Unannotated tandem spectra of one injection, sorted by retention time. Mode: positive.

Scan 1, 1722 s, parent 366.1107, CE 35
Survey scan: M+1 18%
(349.042 100)

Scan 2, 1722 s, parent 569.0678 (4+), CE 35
(615.363 99)
(672.518 21)
(683.220 18)
(1909.635 29)
(1919.518 24)
(1932.372 35)
(1943.253 49)
(1963.999 100)
(1981.132 25)
(1985.003 19)

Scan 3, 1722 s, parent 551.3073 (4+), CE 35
(511.758 10)
(542.375 19)
(591.632 52)
(648.929 19)
(1965.222 9)
(1970.416 21)
(1973.501 16)
(1983.734 100)
(1990.388 23)
(1994.991 14)

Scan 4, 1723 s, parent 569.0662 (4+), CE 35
(413.054 7)
(615.474 100)
(639.008 9)
(672.676 15)
(682.960 10)
(1760.191 8)
(1921.681 13)
(1931.790 32)
(1935.813 56)
(1988.958 62)

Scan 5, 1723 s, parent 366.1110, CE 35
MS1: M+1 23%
(348.949 100)

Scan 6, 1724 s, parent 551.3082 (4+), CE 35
(542.806 21)
(591.584 33)
(1775.362 53)
(1811.923 100)
(1875.719 40)
(1898.640 40)
(1943.653 22)
(1977.190 25)
(1981.887 53)
(1996.306 44)

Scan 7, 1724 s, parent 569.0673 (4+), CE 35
(413.077 11)
(446.233 8)
(535.579 14)
(615.340 100)
(683.047 17)
(1824.853 28)
(1931.140 10)
(1947.566 33)
(1972.698 17)
(1988.128 31)

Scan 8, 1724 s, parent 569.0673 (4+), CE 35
(413.156 13)
(455.978 12)
(535.789 16)
(560.348 8)
(615.397 100)
(672.655 12)
(683.263 16)
(1931.114 9)
(1961.112 10)
(1977.682 52)

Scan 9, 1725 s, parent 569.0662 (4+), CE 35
(535.520 14)
(615.353 100)
(683.316 23)
(1884.776 11)
(1927.792 30)
(1960.735 10)
(1961.484 23)
(1981.183 12)
(1997.564 36)
(1998.203 18)

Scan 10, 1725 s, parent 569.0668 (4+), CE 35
(410.660 5)
(413.108 9)
(431.160 5)
(455.779 7)
(536.996 7)
(560.322 6)
(615.244 100)
(639.181 8)
(672.532 15)
(683.251 18)

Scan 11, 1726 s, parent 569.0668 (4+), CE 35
(413.122 10)
(431.077 9)
(535.593 11)
(615.445 100)
(639.214 12)
(672.355 7)
(672.958 8)
(683.012 11)
(683.745 8)
(1977.390 29)

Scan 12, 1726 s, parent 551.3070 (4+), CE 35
(413.174 17)
(431.113 11)
(511.945 26)
(542.467 15)
(591.607 81)
(648.826 19)
(1934.724 31)
(1962.145 74)
(1974.003 48)
(1983.998 100)

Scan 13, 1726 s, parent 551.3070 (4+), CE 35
(591.560 100)
(649.060 37)
(1852.594 30)
(1907.606 28)
(1912.899 24)
(1929.197 42)
(1937.316 35)
(1976.820 31)
(1980.045 24)
(1987.752 22)

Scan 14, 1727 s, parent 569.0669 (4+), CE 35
(535.772 17)
(615.234 100)
(638.843 11)
(672.620 11)
(683.115 16)
(1861.038 25)
(1963.327 22)
(1968.671 25)
(1993.859 28)
(1995.797 55)

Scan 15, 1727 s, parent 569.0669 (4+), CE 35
(413.126 8)
(431.072 8)
(532.555 6)
(535.719 7)
(537.178 6)
(615.435 100)
(639.052 10)
(672.662 16)
(683.229 13)
(1995.621 8)

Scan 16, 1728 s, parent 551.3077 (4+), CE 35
(512.010 13)
(542.609 6)
(591.581 51)
(1916.580 13)
(1935.333 8)
(1949.005 100)
(1977.165 13)
(1983.751 35)
(1986.602 7)
(1995.054 22)

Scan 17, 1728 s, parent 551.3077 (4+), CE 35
(511.791 14)
(542.632 22)
(591.752 100)
(615.350 15)
(647.627 20)
(648.913 15)
(1943.472 37)
(1974.394 17)
(1990.428 15)
(1992.957 23)

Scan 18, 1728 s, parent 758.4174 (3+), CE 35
(413.244 11)
(802.781 11)
(922.441 100)
(923.192 14)
(1825.359 17)
(1904.918 12)
(1963.958 12)
(1979.463 9)
(1980.788 25)
(1997.267 40)

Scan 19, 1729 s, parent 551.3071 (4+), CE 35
(431.158 12)
(511.929 27)
(591.701 100)
(647.500 12)
(648.482 18)
(1867.785 45)
(1924.564 37)
(1947.433 15)
(1966.296 21)
(1987.339 51)

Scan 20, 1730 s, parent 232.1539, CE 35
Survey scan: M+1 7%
(132.043 12)
(172.896 6)
(174.074 26)
(187.104 36)
(191.870 4)
(215.056 100)

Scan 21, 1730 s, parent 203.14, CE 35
(131.925 100)
(157.076 59)
(185.035 65)

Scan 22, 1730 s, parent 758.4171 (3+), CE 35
(802.588 27)
(922.135 39)
(922.776 100)
(1940.244 31)
(1950.802 56)
(1968.025 41)
(1975.074 19)
(1982.001 46)
(1988.048 21)
(1991.034 23)

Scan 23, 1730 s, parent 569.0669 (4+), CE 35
(413.107 11)
(431.120 9)
(532.658 6)
(537.190 7)
(615.450 100)
(639.017 8)
(672.648 11)
(683.196 13)
(1990.697 8)
(1994.995 6)

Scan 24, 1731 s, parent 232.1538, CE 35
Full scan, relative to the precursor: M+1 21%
(74.004 6)
(131.959 16)
(172.949 7)
(173.939 12)
(187.090 54)
(191.913 5)
(215.064 100)

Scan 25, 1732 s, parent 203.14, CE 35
(131.957 100)
(156.962 50)
(184.884 53)

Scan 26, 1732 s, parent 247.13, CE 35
(182.858 7)
(201.065 41)
(210.964 26)
(212.068 10)
(229.100 100)
(230.084 6)

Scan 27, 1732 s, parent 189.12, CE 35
(132.019 14)
(143.052 100)
(170.986 97)

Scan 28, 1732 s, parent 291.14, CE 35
(124.060 14)
(159.163 4)
(161.860 4)
(169.944 18)
(206.122 12)
(229.179 12)
(245.208 96)
(247.237 8)
(261.249 8)
(273.155 100)

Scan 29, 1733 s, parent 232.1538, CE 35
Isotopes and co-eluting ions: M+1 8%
(131.980 12)
(172.942 6)
(174.103 13)
(187.068 47)
(191.787 4)
(215.069 100)

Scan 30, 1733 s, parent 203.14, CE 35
(132.001 100)
(157.013 49)
(184.968 64)

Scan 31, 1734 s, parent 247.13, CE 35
(183.003 8)
(201.144 33)
(210.892 31)
(212.068 7)
(229.039 100)

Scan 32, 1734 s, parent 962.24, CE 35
(430.484 27)
(763.824 83)
(789.695 100)

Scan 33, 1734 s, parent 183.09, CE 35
(128.932 7)
(146.926 46)
(164.957 100)

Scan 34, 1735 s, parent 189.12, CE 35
(131.944 17)
(143.023 100)
(171.031 96)

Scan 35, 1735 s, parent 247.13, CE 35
(201.241 22)
(210.974 12)
(212.043 5)
(229.104 100)

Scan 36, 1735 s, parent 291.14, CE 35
(124.078 12)
(162.002 5)
(169.961 8)
(206.024 5)
(224.279 6)
(245.182 89)
(247.198 11)
(273.127 100)

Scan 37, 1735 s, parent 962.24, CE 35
(362.428 100)
(860.219 84)

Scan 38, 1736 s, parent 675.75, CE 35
(358.377 27)
(503.364 30)
(517.471 27)
(579.122 30)
(588.923 40)
(621.483 26)
(642.848 42)
(646.231 28)
(652.426 28)
(664.023 100)

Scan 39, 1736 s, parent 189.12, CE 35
(132.028 18)
(142.978 91)
(170.989 100)

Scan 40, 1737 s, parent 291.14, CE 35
(124.033 24)
(152.082 4)
(170.091 8)
(206.147 6)
(229.251 11)
(245.174 84)
(273.160 100)

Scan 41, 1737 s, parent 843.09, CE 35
(289.061 55)
(339.316 51)
(501.176 28)
(696.349 29)
(719.241 50)
(754.089 10)
(771.507 11)
(795.059 100)
(796.574 26)
(824.501 55)

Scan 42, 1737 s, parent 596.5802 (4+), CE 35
(705.189 33)
(1884.292 22)
(1886.308 100)
(1897.888 49)
(1909.618 26)
(1928.675 13)
(1932.825 10)
(1939.446 11)
(1979.561 10)
(1983.194 82)

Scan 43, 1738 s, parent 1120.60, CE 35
(627.564 100)
(650.453 67)
(735.987 22)
(1076.703 59)
(1096.226 83)
(1102.046 52)

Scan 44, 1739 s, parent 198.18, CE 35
(80.966 29)
(82.963 82)
(93.028 35)
(96.966 49)
(107.138 27)
(110.914 48)
(114.038 32)
(121.087 63)
(128.047 40)
(180.069 100)

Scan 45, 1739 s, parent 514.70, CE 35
(221.139 7)
(249.282 16)
(399.210 15)
(491.309 10)
(492.334 100)
(493.133 37)
(494.428 12)
(501.330 34)
(501.963 25)
(507.576 11)

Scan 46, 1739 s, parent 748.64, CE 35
(592.635 26)
(615.184 33)
(636.691 62)
(639.542 62)
(640.717 50)
(686.715 100)
(691.838 76)
(706.119 38)
(712.638 68)
(730.775 80)

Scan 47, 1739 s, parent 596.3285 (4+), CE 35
(559.878 36)
(698.970 15)
(704.994 100)
(705.680 28)
(756.658 33)
(1716.177 17)
(1784.208 19)
(1941.804 23)
(1959.075 56)
(1977.536 26)

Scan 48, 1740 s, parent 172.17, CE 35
(125.872 20)
(129.977 17)
(153.908 100)
(155.021 17)

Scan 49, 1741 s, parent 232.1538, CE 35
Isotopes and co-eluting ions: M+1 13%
(84.895 30)
(172.957 100)

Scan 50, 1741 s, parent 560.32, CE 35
(234.138 30)
(294.708 23)
(345.702 32)
(399.188 37)
(404.134 45)
(484.254 62)
(524.829 47)
(529.350 100)
(542.090 99)
(551.982 62)

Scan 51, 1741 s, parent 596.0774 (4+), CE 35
(527.758 10)
(699.191 11)
(705.197 61)
(1923.326 12)
(1934.891 100)
(1962.007 13)
(1967.353 35)
(1971.564 25)
(1979.183 25)
(1995.579 27)

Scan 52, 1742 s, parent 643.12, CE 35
(268.253 9)
(469.467 10)
(523.805 100)
(544.016 15)
(564.581 13)
(572.477 23)
(576.827 16)
(595.249 18)
(611.245 15)
(634.171 12)

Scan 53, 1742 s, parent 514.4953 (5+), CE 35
(249.135 6)
(492.536 45)
(501.560 21)
(523.715 46)
(576.761 100)
(1790.865 11)
(1960.336 27)
(1960.977 11)
(1970.979 12)
(1977.987 7)

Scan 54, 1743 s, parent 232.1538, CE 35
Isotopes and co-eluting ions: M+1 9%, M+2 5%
(84.806 26)
(172.948 100)

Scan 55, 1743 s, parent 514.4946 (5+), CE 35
(492.464 38)
(501.437 14)
(523.595 41)
(524.384 12)
(576.731 100)
(667.821 11)
(1880.451 19)
(1942.245 8)
(1976.015 11)
(1995.331 15)

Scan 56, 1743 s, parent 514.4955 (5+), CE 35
(249.185 4)
(492.524 37)
(493.521 7)
(501.514 12)
(523.565 33)
(524.252 10)
(576.762 100)
(667.823 7)
(1972.278 7)
(1991.564 7)

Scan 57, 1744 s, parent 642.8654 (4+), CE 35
(523.516 22)
(611.352 9)
(736.101 9)
(768.569 100)
(769.318 18)
(1948.543 8)
(1962.266 8)
(1977.689 25)
(1992.724 49)
(1999.006 24)

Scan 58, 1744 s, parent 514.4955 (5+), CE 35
(523.582 8)
(576.663 28)
(1897.594 31)
(1926.373 13)
(1942.102 13)
(1954.718 100)
(1978.323 12)
(1986.407 13)
(1992.812 11)
(1994.049 12)

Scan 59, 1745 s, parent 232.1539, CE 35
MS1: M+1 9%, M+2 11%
(84.901 22)
(173.047 100)

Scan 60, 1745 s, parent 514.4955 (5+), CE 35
(492.316 42)
(523.689 48)
(576.739 79)
(1934.857 100)
(1940.549 74)
(1943.013 24)
(1943.985 34)
(1968.894 23)
(1974.266 19)
(1992.647 20)

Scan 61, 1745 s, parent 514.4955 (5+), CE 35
(492.502 42)
(501.285 7)
(523.620 62)
(576.766 100)
(667.611 8)
(1945.346 19)
(1969.164 7)
(1987.918 10)
(1993.328 8)
(1996.163 13)

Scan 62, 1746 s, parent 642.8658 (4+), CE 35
(523.546 27)
(768.518 100)
(1873.651 21)
(1913.606 50)
(1952.225 23)
(1956.589 40)
(1968.194 40)
(1989.270 83)
(1990.325 65)
(1998.598 36)

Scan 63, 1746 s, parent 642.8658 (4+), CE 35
(523.550 12)
(576.602 6)
(634.288 8)
(768.564 63)
(1874.178 12)
(1920.131 100)
(1925.395 6)
(1946.329 9)
(1950.398 6)
(1986.718 6)

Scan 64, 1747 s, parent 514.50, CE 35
(249.076 13)
(461.412 9)
(472.797 6)
(478.924 6)
(485.810 12)
(489.413 11)
(492.494 100)
(493.506 6)
(501.431 30)
(506.045 7)

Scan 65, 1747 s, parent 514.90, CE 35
(249.189 12)
(399.437 4)
(485.761 7)
(492.541 100)
(493.483 9)
(496.196 9)
(501.467 33)

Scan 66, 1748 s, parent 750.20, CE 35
(503.477 20)
(514.025 78)
(537.286 33)
(555.242 39)
(562.058 28)
(602.249 100)
(603.251 30)
(689.955 36)
(691.650 37)
(731.642 26)

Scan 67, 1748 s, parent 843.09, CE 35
(259.882 25)
(403.732 11)
(457.343 10)
(535.538 41)
(596.826 39)
(745.799 23)
(751.623 38)
(782.356 46)
(810.447 100)
(829.566 57)

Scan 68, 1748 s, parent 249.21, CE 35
(100.913 7)
(103.962 23)
(114.868 28)
(150.011 12)
(172.920 100)
(174.976 9)
(183.225 4)
(201.127 16)
(219.805 6)
(230.948 35)

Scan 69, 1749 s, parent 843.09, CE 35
(397.397 11)
(503.010 39)
(540.038 18)
(687.394 18)
(747.077 14)
(753.609 60)
(774.376 100)
(814.724 17)
(824.737 79)
(825.590 43)

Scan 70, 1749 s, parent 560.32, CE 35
(270.166 16)
(479.663 100)
(491.453 11)
(509.937 9)
(510.947 15)
(511.910 79)
(518.137 21)
(544.842 11)
(546.514 10)
(550.768 13)

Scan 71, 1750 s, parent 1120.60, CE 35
(762.509 100)
(890.242 42)
(990.234 30)
(1001.209 6)
(1102.773 21)

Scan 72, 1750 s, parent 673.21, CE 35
(428.172 35)
(435.941 20)
(492.248 20)
(550.119 28)
(562.962 33)
(572.686 47)
(647.991 19)
(655.360 21)
(656.033 35)
(663.764 100)

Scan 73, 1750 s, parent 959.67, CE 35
(487.451 16)
(561.286 17)
(674.862 50)
(681.107 100)
(863.953 28)
(942.560 10)

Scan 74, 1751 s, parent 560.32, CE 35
(270.190 29)
(364.177 20)
(415.113 12)
(447.347 14)
(480.529 11)
(490.341 18)
(502.884 17)
(511.951 100)
(512.554 35)
(545.424 48)

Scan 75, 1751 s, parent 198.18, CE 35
(68.891 32)
(72.032 20)
(82.997 100)
(93.017 29)
(96.963 59)
(121.030 62)
(151.962 26)
(156.901 42)
(163.020 31)
(180.073 53)

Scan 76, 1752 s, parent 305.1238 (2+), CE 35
(241.110 5)
(243.096 10)
(259.141 29)
(261.241 4)
(269.151 6)
(277.145 40)
(285.180 4)
(287.083 100)
(296.234 28)
(455.401 4)

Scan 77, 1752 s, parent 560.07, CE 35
(270.159 24)
(447.198 32)
(470.171 10)
(479.507 88)
(511.935 100)
(516.385 9)
(524.021 11)
(541.750 15)
(544.081 27)
(551.201 16)

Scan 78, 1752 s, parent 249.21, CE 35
(100.913 6)
(103.854 17)
(114.849 32)
(116.925 11)
(172.927 100)
(174.933 6)
(202.957 7)
(220.971 4)
(231.123 32)

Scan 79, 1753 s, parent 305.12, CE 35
(190.982 4)
(259.076 13)
(269.265 4)
(277.207 21)
(287.193 100)

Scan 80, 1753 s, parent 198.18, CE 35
(92.894 39)
(95.057 15)
(96.990 100)
(99.902 15)
(128.109 25)
(134.938 30)
(142.154 29)
(152.166 17)
(179.934 83)
(180.966 20)

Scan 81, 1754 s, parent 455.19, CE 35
(388.882 59)
(394.029 12)
(397.930 19)
(402.736 100)
(403.371 32)
(411.856 15)
(423.704 10)
(437.655 18)
(446.408 11)
(447.026 12)

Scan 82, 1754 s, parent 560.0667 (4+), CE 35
(479.482 26)
(511.919 25)
(651.026 14)
(657.128 47)
(705.603 9)
(708.113 16)
(708.737 19)
(1893.852 52)
(1980.620 100)
(1992.766 14)

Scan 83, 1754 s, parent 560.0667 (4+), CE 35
(479.724 41)
(511.862 31)
(651.196 28)
(657.146 100)
(708.348 34)
(708.982 23)
(1952.826 19)
(1957.333 8)
(1958.896 8)
(1974.752 27)

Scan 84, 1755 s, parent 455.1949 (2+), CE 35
(356.218 12)
(388.997 62)
(394.031 19)
(397.655 10)
(402.691 100)
(403.347 23)
(437.187 12)
(446.600 12)
(559.317 10)
(705.619 11)

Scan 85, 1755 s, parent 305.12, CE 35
(241.114 5)
(243.180 8)
(259.160 21)
(268.893 7)
(277.271 37)
(287.070 100)
(296.247 8)

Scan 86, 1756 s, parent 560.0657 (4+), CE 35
(479.523 39)
(511.877 43)
(650.953 32)
(657.032 100)
(705.521 15)
(708.357 51)
(1854.509 22)
(1976.667 10)
(1982.046 49)
(1996.992 27)

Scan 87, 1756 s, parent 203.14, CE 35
(131.979 100)
(157.037 62)
(174.789 4)
(185.004 59)

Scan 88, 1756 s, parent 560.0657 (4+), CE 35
(479.639 38)
(511.929 47)
(657.112 100)
(708.412 74)
(1836.533 36)
(1916.507 22)
(1946.821 25)
(1968.348 66)
(1971.508 40)
(1978.648 21)

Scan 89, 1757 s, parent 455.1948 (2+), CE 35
(353.440 5)
(388.933 46)
(397.739 8)
(402.941 100)
(437.500 8)
(446.499 27)
(608.388 5)
(705.363 8)
(706.390 4)

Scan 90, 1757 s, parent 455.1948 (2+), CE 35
(345.390 5)
(388.916 35)
(394.201 5)
(397.897 9)
(402.872 100)
(446.648 21)
(608.310 9)
(705.314 10)
(706.187 5)
(804.553 4)

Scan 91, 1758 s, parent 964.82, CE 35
(343.169 23)
(481.569 33)
(495.420 83)
(521.029 42)
(645.536 46)
(704.594 69)
(717.984 100)
(819.578 94)
(835.579 43)
(934.904 32)

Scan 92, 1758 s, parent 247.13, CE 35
(183.012 4)
(201.119 35)
(210.929 26)
(212.074 11)
(229.010 100)

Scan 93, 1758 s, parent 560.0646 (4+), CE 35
(479.550 38)
(512.037 47)
(651.037 16)
(657.066 100)
(657.819 22)
(708.494 68)
(1876.692 17)
(1922.838 31)
(1970.594 65)
(1993.454 14)

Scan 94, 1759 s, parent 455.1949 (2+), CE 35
(353.382 7)
(388.954 35)
(394.320 6)
(397.790 6)
(402.880 100)
(437.552 7)
(446.448 25)
(447.317 12)
(608.379 7)
(804.313 6)

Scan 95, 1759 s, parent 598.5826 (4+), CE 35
(527.430 45)
(560.060 100)
(611.357 27)
(741.253 27)
(759.365 32)
(760.059 82)
(1925.888 30)
(1973.732 32)
(1984.902 52)
(1988.108 30)

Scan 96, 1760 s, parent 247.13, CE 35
(132.095 5)
(201.150 29)
(210.845 22)
(212.176 7)
(229.066 100)
(230.128 7)

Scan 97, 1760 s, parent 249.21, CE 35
(114.891 21)
(171.891 21)
(172.877 100)
(201.154 23)
(214.057 6)
(228.885 6)
(231.025 31)

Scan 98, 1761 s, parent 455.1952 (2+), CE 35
(388.914 32)
(394.017 6)
(397.944 14)
(402.903 100)
(403.830 7)
(437.718 7)
(446.268 8)
(446.879 20)
(608.252 6)
(705.377 6)

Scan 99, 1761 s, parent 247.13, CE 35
(183.088 6)
(201.133 32)
(210.841 24)
(212.040 6)
(229.068 100)

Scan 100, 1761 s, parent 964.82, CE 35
(289.103 20)
(614.739 37)
(721.469 25)
(760.654 23)
(866.971 37)
(916.520 22)
(918.593 39)
(941.929 100)
(946.548 24)
(947.726 21)

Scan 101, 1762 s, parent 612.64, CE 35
(366.139 35)
(490.815 38)
(546.269 85)
(562.547 56)
(584.367 37)
(590.355 68)
(594.169 100)
(594.902 50)
(598.229 40)
(604.595 51)

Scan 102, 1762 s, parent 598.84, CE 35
(335.883 13)
(463.124 12)
(495.375 26)
(503.928 12)
(507.190 37)
(526.852 19)
(527.916 63)
(560.004 100)
(562.102 16)
(590.037 17)

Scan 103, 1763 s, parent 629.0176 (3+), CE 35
(540.114 100)
(604.235 10)
(619.736 8)
(652.070 12)
(761.240 8)
(809.219 68)
(810.272 11)
(1816.727 6)
(1876.793 13)
(1885.154 14)

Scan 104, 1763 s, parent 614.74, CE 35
(348.310 30)
(490.749 27)
(504.501 21)
(516.079 15)
(534.101 15)
(562.773 31)
(572.880 16)
(596.015 19)
(605.141 100)
(606.909 23)

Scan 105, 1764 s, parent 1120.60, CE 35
(777.879 100)
(1100.206 55)

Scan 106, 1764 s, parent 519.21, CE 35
(309.081 38)
(354.273 26)
(441.082 34)
(455.287 43)
(468.930 32)
(486.491 54)
(491.756 37)
(492.427 68)
(501.353 100)
(509.771 80)

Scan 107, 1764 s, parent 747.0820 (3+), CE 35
(976.095 26)
(1922.307 50)
(1955.443 25)
(1963.517 26)
(1971.370 27)
(1972.091 41)
(1978.939 100)
(1982.996 61)
(1995.565 36)
(1999.728 99)

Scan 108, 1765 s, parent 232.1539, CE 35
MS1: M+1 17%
(84.931 35)
(173.014 100)

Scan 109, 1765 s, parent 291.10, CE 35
(144.904 46)
(161.984 100)
(170.054 4)
(245.215 46)
(255.065 9)
(273.184 65)
(274.126 4)

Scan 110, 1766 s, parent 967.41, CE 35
(391.847 4)
(444.506 18)
(507.337 5)
(518.595 11)
(736.431 52)
(911.574 9)
(938.251 100)
(944.435 88)

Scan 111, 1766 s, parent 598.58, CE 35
(406.864 10)
(494.853 9)
(495.474 12)
(527.793 44)
(554.000 13)
(559.761 100)
(560.532 14)
(574.734 15)
(580.790 11)
(586.473 28)

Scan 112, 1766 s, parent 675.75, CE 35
(533.970 20)
(534.956 39)
(553.025 53)
(583.108 32)
(621.827 27)
(630.602 63)
(648.900 25)
(652.995 100)
(654.577 56)
(664.528 34)

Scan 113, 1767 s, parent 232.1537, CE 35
(173.095 100)

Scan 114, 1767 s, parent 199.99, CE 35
(158.814 100)

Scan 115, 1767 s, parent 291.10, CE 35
(124.012 6)
(144.905 43)
(161.933 100)
(188.184 4)
(245.124 36)
(255.108 7)
(273.131 46)
(274.068 10)

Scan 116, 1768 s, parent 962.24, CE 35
(608.744 25)
(774.943 60)
(895.953 67)
(939.514 100)
(943.828 67)
(962.240 11)

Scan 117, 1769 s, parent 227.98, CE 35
(186.941 100)

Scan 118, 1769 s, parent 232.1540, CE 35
(84.912 37)
(173.030 100)

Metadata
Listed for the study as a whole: food metagenome, blank sample
Acquired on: LTQ-FT (Thermo Fisher Scientific)
Sample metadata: organism: food metagenome; food: Pork sausage Vienna
Title: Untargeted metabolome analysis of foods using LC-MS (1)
